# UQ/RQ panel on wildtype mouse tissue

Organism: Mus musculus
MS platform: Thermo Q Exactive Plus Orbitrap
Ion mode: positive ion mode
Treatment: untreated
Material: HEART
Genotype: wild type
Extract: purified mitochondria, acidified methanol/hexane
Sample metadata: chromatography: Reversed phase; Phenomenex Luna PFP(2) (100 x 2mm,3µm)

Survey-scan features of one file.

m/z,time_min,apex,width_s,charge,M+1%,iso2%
715.801,0.51,2.0e5,1,1,40,-
743.766,0.51,1.5e5,1,1,26,-
980.855,0.51,1.3e5,2,1,66,-
714.966,0.51,1.2e5,1,-,-,-
955.046,0.51,1.0e5,1,-,-,-
767.817,0.51,1.0e5,1,-,-,-
744.258,0.51,9.7e4,1,-,-,-
893.871,0.51,8.8e4,1,-,-,-
727.285,0.51,4.2e5,2,2,58,-
862.808,0.51,8.5e4,1,-,-,-
861.314,0.52,1.9e5,1,1,76,-
856.840,0.52,1.3e5,2,-,-,-
625.207,0.52,1.3e5,2,2,40,-
815.812,0.52,8.3e4,1,-,-,-
964.894,0.52,5.6e5,2,1,75,-
853.826,0.52,5.5e5,2,1,43,-
845.345,0.52,5.2e5,2,2,82,-
737.785,0.52,2.2e5,2,-,-,-
608.738,0.52,1.9e5,1,1,21,-
736.779,0.52,1.8e5,2,-,-,-
618.733,0.52,1.4e5,2,1,35,-
636.329,0.52,9.3e4,2,-,-,-
972.872,0.52,2.8e5,2,-,-,-
726.786,0.52,2.5e5,2,-,-,-
636.325,0.52,8.1e4,1,-,-,-
769.221,0.52,2.9e6,2,-,-,-
772.221,0.52,5.5e5,2,1,72,29
767.214,0.52,1.8e5,1,-,-,-
993.350,0.52,9.3e4,2,-,-,-
841.302,0.53,2.0e5,1,1,35,-
900.738,0.53,1.1e5,2,-,-,-
816.685,0.53,8.6e4,1,-,-,-
738.788,0.53,8.5e4,2,-,-,-
617.220,0.53,1.1e6,1,-,-,-
603.205,0.53,7.0e5,1,1,25,-
627.534,0.53,3.8e5,1,1,48,17
887.565,0.53,1.6e5,2,1,59,22
605.193,0.53,1.0e5,1,-,-,-
997.364,0.53,8.9e4,1,-,-,-
998.430,0.53,9.2e5,1,1,32,-
904.588,0.53,2.3e5,1,1,60,24
791.205,0.53,1.3e5,1,-,-,-
671.117,0.53,9.1e4,1,1,35,58
684.286,0.53,3.9e6,1,1,29,12
760.333,0.53,2.4e6,1,1,32,18
836.378,0.53,4.6e5,1,1,38,-
922.384,0.53,4.3e5,1,1,35,18
759.267,0.53,2.2e5,2,-,-,-
655.145,0.53,8.9e4,1,1,30,61
608.241,0.54,1.5e6,1,1,25,6
612.129,0.54,3.3e5,1,1,24,50
782.320,0.54,1.8e5,1,1,40,-
603.309,0.54,1.5e5,1,1,36,-
784.300,0.54,8.5e4,1,1,36,-
781.253,0.54,7.8e4,1,-,-,-
706.270,0.54,5.0e5,1,1,30,-
626.253,0.54,1.6e5,1,1,25,-
625.294,0.54,1.6e5,1,-,-,-
641.183,0.54,1.3e5,1,-,-,-
605.207,0.54,1.1e5,1,-,-,-
630.224,0.54,2.5e5,1,1,29,-
728.250,0.54,1.8e5,1,-,-,-
634.112,0.54,8.9e4,1,-,-,-
625.187,0.54,1.6e5,1,-,-,-
624.156,0.54,1.0e5,1,-,-,-
647.199,0.54,9.2e4,1,-,-,-
809.419,0.70,1.5e5,2,1,39,-
691.335,0.70,9.3e4,2,1,40,-
647.368,0.70,9.0e5,2,1,35,8
671.325,0.70,2.4e5,2,1,36,-
685.313,0.70,2.2e5,2,1,33,11
701.287,0.70,1.5e5,2,1,40,36
623.369,0.70,1.5e5,2,1,34,-
737.262,0.70,1.4e5,2,1,41,43
789.635,0.70,1.0e5,3,-,-,-
764.395,0.70,8.6e4,2,1,41,20
693.307,0.70,8.4e4,2,1,35,-
806.570,0.70,4.9e5,43,1,48,-
782.569,0.70,1.8e5,62,1,50,-
616.187,0.70,1.8e5,3,1,32,-
810.599,0.70,7.9e4,9,1,51,-
638.159,0.70,9.8e4,2,1,35,-
628.216,0.71,1.8e5,2,1,29,40
762.610,0.71,9.6e4,194,-,-,-
788.630,0.71,2.3e5,3,-,-,-
910.549,0.72,9.4e4,5,1,42,-
644.190,0.72,7.9e4,2,1,28,46
909.544,0.73,1.7e5,6,-,-,-
602.206,0.73,8.9e4,3,1,32,-
925.518,0.75,1.0e5,3,1,55,30
606.297,0.76,8.5e4,3,-,-,-
658.234,0.81,9.9e4,5,-,-,-
812.516,0.82,7.7e4,1,-,-,-
888.569,0.87,1.2e5,198,-,-,-
796.550,0.89,8.4e4,3,1,49,15
768.539,0.89,9.0e5,1,1,50,13
751.512,0.89,2.6e5,1,-,-,-
752.515,0.89,2.4e5,2,1,35,8
773.493,0.89,1.9e5,2,1,46,13
812.542,0.89,8.7e4,1,-,-,-
708.491,0.92,1.8e5,2,1,40,12
812.518,0.92,8.8e4,4,-,-,-
664.462,0.94,2.5e5,2,1,37,9
812.518,0.96,9.3e4,2,-,-,-
788.546,0.96,8.1e4,10,-,-,-
620.437,0.97,2.6e5,2,1,37,9
776.571,0.98,1.2e5,2,1,43,15
812.518,0.99,8.7e4,3,-,-,-
732.547,1.00,2.2e5,2,1,43,-
629.546,1.01,1.0e5,45,-,-,-
906.602,1.02,8.3e4,198,-,-,-
904.591,1.02,3.8e5,198,-,-,-
627.535,1.03,6.0e5,198,-,-,-
688.521,1.03,3.3e5,2,1,40,10
812.541,1.05,7.8e4,3,-,-,-
644.495,1.06,5.0e5,2,1,35,8
600.469,1.10,4.1e5,2,1,47,11
812.518,1.11,9.3e4,15,-,-,-
887.565,1.11,2.3e5,199,-,-,-
905.595,1.11,2.1e5,198,-,-,-
794.562,1.11,1.3e5,80,-,-,-
792.555,1.17,8.1e5,74,-,-,-
628.539,1.19,2.7e5,45,-,-,-
614.485,1.20,1.1e5,3,-,-,-
793.558,1.22,4.2e5,71,-,-,-
716.552,1.38,2.2e5,3,1,39,-
603.535,1.40,9.5e4,200,-,-,-
672.526,1.42,3.1e5,3,1,42,11
629.517,1.48,1.3e5,2,1,20,-
628.504,1.48,3.8e5,2,-,-,-
812.518,1.52,8.7e4,12,-,-,-
812.542,1.54,8.3e4,1,-,-,-
629.547,1.54,1.0e5,151,-,-,-
812.519,1.57,8.8e4,4,-,-,-
616.177,1.61,2.8e5,8,1,43,10
812.543,1.65,8.1e4,2,-,-,-
769.558,1.67,1.2e5,76,-,-,-
686.542,1.68,8.1e4,4,-,-,-
642.516,1.76,9.0e4,4,1,37,-
768.555,1.86,2.3e5,80,-,-,-
788.545,1.97,8.9e4,167,-,-,-
711.228,2.45,8.1e4,13,-,-,-
630.193,2.45,4.1e5,17,1,43,-
671.220,2.48,8.8e4,17,-,-,-
790.556,3.92,4.5e5,200,1,48,-
758.571,3.93,6.1e5,13,1,46,-
786.604,3.93,5.2e5,13,1,45,-
788.613,3.93,4.2e5,10,-,-,-
806.571,3.93,3.9e5,14,1,49,-
760.584,3.93,3.9e5,14,1,40,-
808.585,3.93,2.4e5,12,1,50,-
784.589,3.93,1.9e5,12,1,43,-
782.570,3.93,1.9e5,12,1,51,-
734.572,3.93,1.4e5,15,-,-,-
830.556,3.93,1.1e5,10,1,55,-
780.562,3.93,1.0e5,14,1,52,-
815.704,3.94,2.0e5,14,1,56,-
789.639,3.94,1.8e5,5,-,-,-
810.601,3.94,1.7e5,11,1,46,-
901.747,3.94,1.6e5,14,-,-,-
762.604,3.94,1.5e5,13,1,36,-
605.549,3.94,1.2e5,198,1,42,-
834.614,3.94,9.5e4,12,1,50,-
744.561,3.97,9.0e4,18,-,-,-
836.538,3.98,2.6e5,15,1,55,-
840.554,3.98,1.5e5,18,1,52,-
762.506,3.99,2.2e5,7,-,-,-
794.572,3.99,1.2e5,15,1,46,-
763.492,3.99,1.1e5,7,-,-,-
900.743,4.02,2.9e5,13,-,-,-
926.761,4.02,9.5e4,14,1,68,-
812.513,4.04,6.6e5,7,1,55,18
738.504,4.06,9.0e4,8,1,50,-
766.537,4.06,8.5e4,24,-,-,-
634.452,4.08,1.1e5,29,-,-,-
628.197,4.09,7.4e5,2,1,61,45
788.510,4.10,5.9e5,6,1,50,-
708.262,4.13,2.0e5,23,1,47,-
716.551,4.14,9.0e4,20,-,-,-
688.520,4.15,8.5e4,18,1,54,-
610.624,4.15,8.3e4,12,1,43,-
635.476,4.15,7.8e4,10,1,46,23
614.483,4.15,7.7e4,22,1,51,-
628.501,4.16,1.3e5,14,1,36,-
678.481,4.16,1.2e5,18,-,-,-
686.537,4.16,9.8e4,14,-,-,-
619.457,4.16,7.7e4,12,-,-,-
708.491,4.17,1.5e5,22,1,44,-
934.568,4.17,1.4e5,4,-,-,-
642.512,4.17,1.1e5,17,-,-,-
856.518,4.17,1.1e5,9,1,61,-
780.581,4.17,8.2e4,6,-,-,-
612.505,4.17,8.1e4,15,1,36,-
730.570,4.17,7.9e4,10,1,60,-
722.510,4.19,1.2e5,18,-,-,-
648.481,4.19,1.1e5,12,-,-,-
702.216,4.24,1.1e6,2,1,68,52
608.395,4.24,4.1e5,3,-,-,-
632.987,4.24,1.6e5,12,-,-,-
706.522,4.24,1.3e5,12,2,68,-
677.498,4.24,1.2e5,11,2,70,-
735.549,4.24,1.1e5,12,2,63,-
706.209,4.24,1.1e5,2,-,-,-
764.560,4.24,9.7e4,12,2,76,-
681.485,4.24,8.4e4,14,-,-,-
822.603,4.24,7.7e4,12,2,70,-
676.235,4.25,1.3e6,9,1,43,7
603.456,4.25,1.8e5,12,-,-,-
674.241,4.25,9.0e4,9,1,40,-
757.272,4.29,1.6e5,18,1,45,-
962.631,4.29,1.6e5,6,1,65,27
727.435,4.29,7.9e4,3,-,-,-
838.634,4.30,8.1e4,11,2,58,-
661.507,4.31,2.9e5,10,2,75,-
603.966,4.31,1.2e5,14,-,-,-
731.234,4.31,8.6e4,12,1,40,-
682.456,4.32,2.5e5,4,-,-,-
632.486,4.32,2.3e5,13,1,45,-
734.190,4.32,1.1e5,24,-,-,-
647.422,4.33,1.0e6,2,1,45,-
719.548,4.33,3.3e5,9,2,84,-
690.527,4.33,3.2e5,10,2,74,-
619.411,4.33,3.0e5,2,-,-,-
641.367,4.33,2.7e5,36,1,38,-
685.395,4.33,2.4e5,30,1,36,-
620.436,4.33,2.4e5,26,1,30,-
830.328,4.33,8.8e4,3,-,-,-
752.496,4.33,8.6e4,4,1,54,-
748.567,4.34,3.2e5,9,2,85,-
777.589,4.34,2.6e5,7,2,89,-
695.444,4.35,6.5e5,2,-,-,-
712.470,4.35,4.9e5,3,-,-,-
740.498,4.35,3.0e5,4,-,-,-
679.449,4.36,3.7e6,3,1,47,-
696.474,4.36,1.5e6,2,1,44,-
724.506,4.36,1.1e6,2,1,50,-
701.429,4.36,9.3e5,2,-,-,-
642.213,4.36,6.2e5,6,1,57,-
711.204,4.36,9.8e4,14,-,-,-
776.233,4.37,9.2e5,2,1,75,61
780.227,4.37,1.3e5,2,-,-,-
766.512,4.37,8.6e4,8,-,-,-
806.609,4.38,2.1e5,7,2,96,-
835.632,4.38,1.5e5,8,2,83,-
711.437,4.39,1.5e5,6,-,-,-
695.171,4.39,9.6e4,12,-,-,-
865.154,4.39,9.3e4,7,2,79,-
773.592,4.39,7.7e4,4,-,-,-
712.202,4.40,1.3e5,23,-,-,-
830.329,4.40,9.1e4,5,1,57,-
647.211,4.40,9.0e4,20,-,-,-
685.235,4.41,2.0e5,10,1,42,11
864.650,4.42,1.1e5,8,-,-,-
627.419,4.43,1.9e5,3,-,-,-
614.624,4.43,1.2e5,21,-,-,-
687.506,4.43,9.4e4,2,-,-,-
683.540,4.43,8.4e4,5,-,-,-
893.681,4.43,8.2e4,6,2,76,-
647.423,4.45,2.8e6,2,1,47,-
726.484,4.45,6.6e5,2,1,48,12
679.177,4.45,3.9e5,9,-,-,-
623.386,4.45,2.4e5,3,1,45,25
754.513,4.45,1.7e5,3,-,-,-
694.164,4.45,1.2e5,12,-,-,-
696.167,4.45,8.0e4,10,-,-,-
649.404,4.46,2.3e6,2,1,43,10
694.460,4.46,4.5e5,3,1,53,-
671.385,4.46,2.2e5,2,-,-,-
681.181,4.46,2.0e5,20,-,-,-
722.495,4.46,1.9e5,4,1,33,21
613.612,4.46,7.6e4,25,-,-,-
666.429,4.47,2.2e5,4,1,46,-
636.579,4.49,7.7e4,4,-,-,-
850.253,4.50,6.5e5,2,1,82,66
716.232,4.50,3.1e5,4,-,-,-
644.209,4.51,4.2e6,16,1,43,11
697.213,4.51,2.7e6,7,1,43,40
888.639,4.51,4.8e5,4,1,52,22
680.182,4.51,3.8e5,19,-,-,-
738.487,4.51,3.4e5,3,1,48,-
729.238,4.51,3.4e5,7,1,38,-
816.627,4.51,2.6e5,4,1,52,-
721.456,4.51,2.3e5,2,-,-,-
695.212,4.51,1.8e5,6,-,-,-
660.204,4.51,1.3e5,9,1,60,-
713.209,4.51,1.1e5,19,-,-,-
680.611,4.51,1.1e5,9,-,-,-
861.619,4.51,1.1e5,2,-,-,-
799.652,4.51,9.8e4,8,-,-,-
743.438,4.51,9.4e4,4,-,-,-
628.504,4.51,9.0e4,14,-,-,-
652.581,4.51,8.4e4,3,-,-,-
821.575,4.51,8.3e4,4,-,-,-
817.468,4.51,8.3e4,46,1,40,-
677.493,4.51,8.2e4,3,-,-,-
725.244,4.52,9.7e5,12,1,44,45
689.508,4.52,3.1e5,4,1,49,-
712.469,4.52,2.7e5,2,1,56,-
672.539,4.52,2.1e5,4,1,50,-
740.499,4.52,2.1e5,2,-,-,-
678.160,4.52,1.8e5,8,-,-,-
728.263,4.52,1.3e5,4,-,-,-
695.444,4.52,1.3e5,3,-,-,-
733.166,4.52,1.1e5,6,-,-,-
619.533,4.52,1.0e5,6,1,42,-
828.658,4.52,8.9e4,6,-,-,-
829.636,4.52,8.8e4,4,-,-,-
774.595,4.52,8.6e4,12,-,-,-
634.543,4.53,2.4e6,2,1,43,-
617.516,4.53,1.7e6,2,1,42,-
658.541,4.53,1.4e6,2,-,-,-
684.557,4.53,1.3e6,3,1,50,65
830.637,4.53,1.1e6,4,1,54,24
639.496,4.53,5.8e5,2,-,-,-
702.166,4.53,5.6e5,18,1,44,41
641.514,4.53,4.6e5,2,1,57,-
667.528,4.53,4.0e5,2,1,52,23
835.587,4.53,3.8e5,3,1,54,-
691.513,4.53,3.6e5,4,-,-,-
744.565,4.53,2.8e5,4,1,60,27
601.523,4.53,1.8e5,3,1,35,-
856.655,4.53,1.5e5,5,1,79,-
757.616,4.53,1.3e5,4,-,-,-
753.278,4.53,1.3e5,5,1,54,51
615.584,4.53,1.3e5,6,-,-,-
712.585,4.53,1.2e5,4,1,49,-
762.584,4.53,1.1e5,4,-,-,-
815.661,4.53,1.1e5,5,-,-,-
959.782,4.53,1.1e5,5,-,-,-
717.425,4.53,1.1e5,2,-,-,-
800.651,4.53,1.0e5,4,-,-,-
605.555,4.53,9.9e4,5,-,-,-
730.563,4.53,9.6e4,6,-,-,-
749.515,4.53,9.1e4,5,-,-,-
869.709,4.53,8.3e4,5,-,-,-
711.571,4.53,8.2e4,3,-,-,-
674.511,4.53,8.0e4,5,1,52,-
607.393,4.54,2.3e6,2,1,43,-
660.552,4.54,7.4e5,3,1,47,-
652.450,4.54,6.5e5,2,1,46,-
680.478,4.54,4.8e5,3,-,-,-
937.813,4.54,3.6e5,3,1,68,-
906.858,4.54,3.1e5,4,1,63,-
615.443,4.54,2.9e5,2,-,-,-
758.578,4.54,2.5e5,5,1,63,61
603.536,4.54,2.1e5,9,-,-,-
812.513,4.54,1.9e5,4,-,-,-
705.524,4.54,1.8e5,5,-,-,-
803.600,4.54,1.8e5,4,-,-,-
682.177,4.54,1.7e5,20,1,34,17
874.804,4.54,1.4e5,3,-,-,-
741.473,4.54,1.4e5,3,-,-,-
718.139,4.54,1.4e5,6,1,44,45
900.777,4.54,1.4e5,5,-,-,-
876.818,4.54,1.3e5,3,-,-,-
788.519,4.54,1.2e5,3,1,64,-
858.666,4.54,1.2e5,6,1,56,-
731.176,4.54,1.2e5,6,-,-,-
954.843,4.54,1.1e5,2,-,-,-
895.735,4.54,1.1e5,6,-,-,-
736.528,4.54,1.0e5,3,1,44,-
826.681,4.54,9.4e4,6,1,67,-
605.550,4.54,9.4e4,10,-,-,-
896.751,4.54,9.1e4,5,-,-,-
897.749,4.54,9.0e4,6,-,-,-
750.658,4.54,8.6e4,7,1,46,-
933.874,4.54,8.4e4,4,-,-,-
706.510,4.54,8.3e4,6,-,-,-
624.420,4.55,8.9e5,2,-,-,-
700.574,4.55,5.1e5,5,1,46,-
714.590,4.55,3.2e5,4,1,57,-
936.754,4.55,1.7e5,2,-,-,-
644.487,4.55,1.7e5,5,1,33,-
844.654,4.55,1.7e5,3,1,56,-
648.420,4.55,1.6e5,3,-,-,-
812.656,4.55,1.6e5,4,1,69,71
786.610,4.55,1.5e5,9,1,63,-
818.634,4.55,1.3e5,6,-,-,-
802.614,4.55,1.2e5,5,-,-,-
719.538,4.55,1.1e5,5,-,-,-
770.618,4.55,9.1e4,7,-,-,-
784.634,4.55,8.9e4,7,-,-,-
792.632,4.56,3.8e5,3,1,60,-
631.491,4.56,2.6e5,3,-,-,-
772.599,4.56,1.6e5,5,1,66,-
610.618,4.56,1.4e5,8,1,39,-
728.603,4.56,1.1e5,10,1,60,-
641.474,4.56,1.1e5,2,-,-,-
752.510,4.56,9.3e4,15,1,58,-
870.709,4.57,1.1e5,6,1,73,-
752.660,4.57,8.3e4,9,1,51,-
679.449,4.58,5.4e5,3,-,-,-
696.475,4.58,4.9e5,2,-,-,-
939.829,4.58,3.1e5,6,1,60,-
623.389,4.58,2.8e5,2,-,-,-
724.511,4.58,2.5e5,4,1,48,-
697.470,4.58,2.2e5,2,-,-,-
621.410,4.58,2.1e5,4,1,36,-
764.674,4.58,8.9e4,6,1,51,-
604.541,4.59,1.2e5,9,-,-,-
